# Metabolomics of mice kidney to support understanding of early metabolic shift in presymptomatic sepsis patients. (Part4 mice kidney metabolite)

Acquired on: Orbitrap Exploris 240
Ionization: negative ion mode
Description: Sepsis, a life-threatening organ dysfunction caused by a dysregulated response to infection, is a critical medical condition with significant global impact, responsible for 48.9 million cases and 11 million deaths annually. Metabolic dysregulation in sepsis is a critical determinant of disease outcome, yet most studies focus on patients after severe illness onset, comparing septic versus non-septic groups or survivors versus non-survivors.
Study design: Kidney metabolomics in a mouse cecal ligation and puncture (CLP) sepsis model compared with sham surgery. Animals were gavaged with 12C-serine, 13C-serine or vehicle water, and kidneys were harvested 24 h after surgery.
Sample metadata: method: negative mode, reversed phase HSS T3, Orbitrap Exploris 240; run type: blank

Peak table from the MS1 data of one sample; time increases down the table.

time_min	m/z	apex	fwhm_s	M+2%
1.33	255.861	2.9e4	5	-
1.33	660.709	2.8e4	14	-
1.33	208.934	2.6e4	22	-
1.37	181.925	1.3e5	3	-
1.37	225.934	1.2e5	3	-
1.37	235.962	7.9e4	3	-
1.37	219.899	6.8e4	3	-
1.37	238.911	5.8e4	3	-
1.37	293.921	4.5e4	3	-
1.37	335.888	4.4e4	3	-
1.37	227.931	4.3e4	3	-
1.37	481.818	4.0e4	3	-
1.37	346.865	4.0e4	68	-
1.37	177.933	2.6e4	3	-
1.37	526.815	2.5e4	3	-
1.38	349.868	1.1e5	4	13
1.38	98.907	8.7e4	5	-
1.38	145.941	5.1e4	21	-
1.38	161.004	4.5e4	3	-
1.38	150.983	4.1e4	14	-
1.38	147.939	3.1e4	17	-
1.38	334.863	3.1e4	7	-
1.38	209.927	2.8e4	10	-
1.38	185.947	2.7e4	13	-
1.38	143.952	2.7e4	5	-
1.39	256.955	1.4e5	8	-
1.39	128.878	1.4e5	5	-
1.39	172.868	1.2e5	5	-
1.39	138.907	9.6e4	5	-
1.39	210.884	8.5e4	5	-
1.39	339.838	8.0e4	4	-
1.39	159.869	7.4e4	8	-
1.39	315.085	7.3e4	3	-
1.39	182.897	7.2e4	6	-
1.39	257.914	6.7e4	104	-
1.39	188.941	6.7e4	5	-
1.39	92.920	6.7e4	3	-
1.39	212.882	6.4e4	5	-
1.39	210.950	5.4e4	5	-
1.39	138.860	5.4e4	5	-
1.39	246.955	4.9e4	3	-
1.39	360.082	4.7e4	3	-
1.39	228.960	4.7e4	8	-
1.39	248.887	4.5e4	6	-
1.39	200.933	4.5e4	26	-
1.39	152.978	4.3e4	10	-
1.39	207.919	3.7e4	5	-
1.39	163.929	3.7e4	5	-
1.39	297.042	3.6e4	3	-
1.39	100.905	3.2e4	5	-
1.39	175.942	3.0e4	12	-
1.39	461.015	2.9e4	3	-
1.39	341.835	2.7e4	3	-
1.39	204.897	2.6e4	3	-
1.40	183.848	8.7e4	5	-
1.40	189.858	6.8e4	5	-
1.40	185.845	6.2e4	5	-
1.40	197.890	5.4e4	5	-
1.40	238.858	5.0e4	4	-
1.40	193.877	4.8e4	5	-
1.40	258.916	4.7e4	5	-
1.40	149.887	4.7e4	5	-
1.40	153.900	4.6e4	5	-
1.40	308.864	4.0e4	9	-
1.40	240.855	3.5e4	5	-
1.40	229.937	3.2e4	14	-
1.40	180.879	3.1e4	9	-
1.40	214.880	2.6e4	7	-
1.40	203.906	2.4e4	8	-
1.41	187.861	1.0e5	5	-
1.41	344.866	8.4e4	17	-
1.41	168.836	6.6e4	8	-
1.41	326.830	6.0e4	9	-
1.41	246.965	4.4e4	56	-
1.41	232.764	3.6e4	8	-
1.41	226.981	2.7e4	3	-
1.41	159.887	2.4e4	5	-
1.43	237.924	1.2e5	3	-
1.43	254.976	1.2e5	3	-
1.43	229.892	6.8e4	3	-
1.43	334.838	5.6e4	9	38
1.43	255.934	4.5e4	3	-
1.43	255.840	4.4e4	3	-
1.43	253.843	4.3e4	3	-
1.43	273.900	3.5e4	3	-
1.44	343.995	1.1e5	10	-
1.44	416.797	2.9e4	47	-
1.44	242.852	2.5e4	30	-
1.52	216.870	3.3e4	15	-
1.55	275.919	1.1e5	152	-
1.55	463.794	8.6e4	13	-
1.55	162.893	7.2e4	7	-
1.55	125.899	6.8e4	154	-
1.55	119.908	5.0e4	6	-
1.55	126.874	4.5e4	154	-
1.55	160.893	4.4e4	11	-
1.55	93.909	3.7e4	31	-
1.55	161.894	3.5e4	4	-
1.55	156.895	3.3e4	13	-
1.55	101.934	3.1e4	4	-
1.56	352.853	1.3e5	4	-
1.56	252.916	1.2e5	26	-
1.56	123.878	1.1e5	50	-
1.56	91.912	9.5e4	156	-
1.56	315.864	8.5e4	11	-
1.56	498.785	7.9e4	30	69
1.56	240.872	7.4e4	54	-
1.56	242.887	7.3e4	153	-
1.56	461.795	7.2e4	31	-
1.56	469.781	6.3e4	4	-
1.56	171.879	6.0e4	26	-
1.56	146.931	5.5e4	31	-
1.56	295.882	5.4e4	25	-
1.56	342.824	4.6e4	3	-
1.56	159.894	4.5e4	5	-
1.56	181.907	3.9e4	4	-
1.56	350.858	3.5e4	2	-
1.56	191.936	3.5e4	4	-
1.56	190.888	3.2e4	3	-
1.56	164.895	2.9e4	7	-
1.56	213.918	2.8e4	4	-
1.57	148.879	1.1e5	154	-
1.57	102.934	8.0e4	28	-
1.57	230.843	6.2e4	153	-
1.63	210.884	3.1e4	28	-
1.72	218.868	3.2e4	14	-
1.80	173.876	3.9e4	153	-
1.83	216.871	3.4e4	17	-
1.86	453.786	6.2e4	156	-
1.90	231.871	6.6e4	165	-
1.90	159.869	4.6e4	31	-
1.91	265.851	5.0e4	77	-
1.91	183.848	3.8e4	14	-
1.91	177.957	3.1e4	34	-
1.92	267.848	3.3e4	54	-
1.93	187.861	4.2e4	14	-
1.94	228.846	9.5e4	154	-
1.94	259.816	2.9e4	48	-
1.96	197.808	1.3e5	97	-
1.96	255.822	7.6e4	49	-
1.96	257.819	7.4e4	46	-
1.96	223.839	2.6e4	49	-
1.97	211.831	2.6e4	37	-
1.98	203.844	4.6e4	151	-
1.98	211.918	4.4e4	32	-
1.99	195.811	1.1e5	107	-
1.99	199.805	6.6e4	109	-
1.99	216.871	4.2e4	5	-
1.99	179.842	3.9e4	81	-
2.04	221.947	4.9e4	55	-
2.04	660.709	3.1e4	126	-
2.06	145.941	4.7e4	17	-
2.06	217.871	3.2e4	152	-
2.07	257.857	3.7e4	128	-
2.07	218.868	2.7e4	13	-
2.13	102.934	7.6e4	37	-
2.15	216.870	4.1e4	10	-
2.19	145.941	4.3e4	6	-
2.19	256.932	2.9e4	4	-
2.22	218.869	3.8e4	5	-
2.23	150.876	4.4e4	154	-
2.23	455.758	3.6e4	120	-
2.24	143.884	1.0e5	154	-
2.27	218.868	3.2e4	10	-
2.28	128.871	2.8e4	80	-
2.28	200.851	2.6e4	59	-
2.30	509.797	2.8e4	74	-
2.32	646.686	3.0e4	86	-
2.32	658.716	2.5e4	27	-
2.37	107.907	2.5e4	57	-
2.39	102.934	7.7e4	17	-
2.43	145.881	6.9e4	154	-
2.43	195.907	3.8e4	123	-
2.44	265.890	1.1e5	154	-
2.44	85.947	1.1e5	24	-
2.44	119.908	1.0e5	4	-
2.44	157.863	6.3e4	153	-
2.44	101.934	5.1e4	4	-
2.44	161.926	4.0e4	62	-
2.44	117.929	3.8e4	145	-
2.44	130.936	3.7e4	7	-
2.44	99.926	3.7e4	8	-
2.44	163.897	3.6e4	6	-
2.44	134.895	3.4e4	11	-
2.44	121.904	3.3e4	4	-
2.44	158.939	2.7e4	5	-
2.45	220.909	7.9e4	154	-
2.47	91.004	4.8e4	80	-
2.48	216.870	3.7e4	34	-
2.54	657.716	4.1e4	109	-
2.59	611.718	3.8e4	149	-
2.60	133.907	1.2e5	131	-
2.60	263.866	4.4e4	154	-
2.62	159.860	4.1e4	123	-
2.62	257.927	2.7e4	3	-
2.63	267.955	3.3e4	4	-
2.65	151.897	3.9e4	153	-
2.70	117.936	3.8e4	139	-
2.75	145.941	4.6e4	35	-
2.77	102.934	8.3e4	5	-
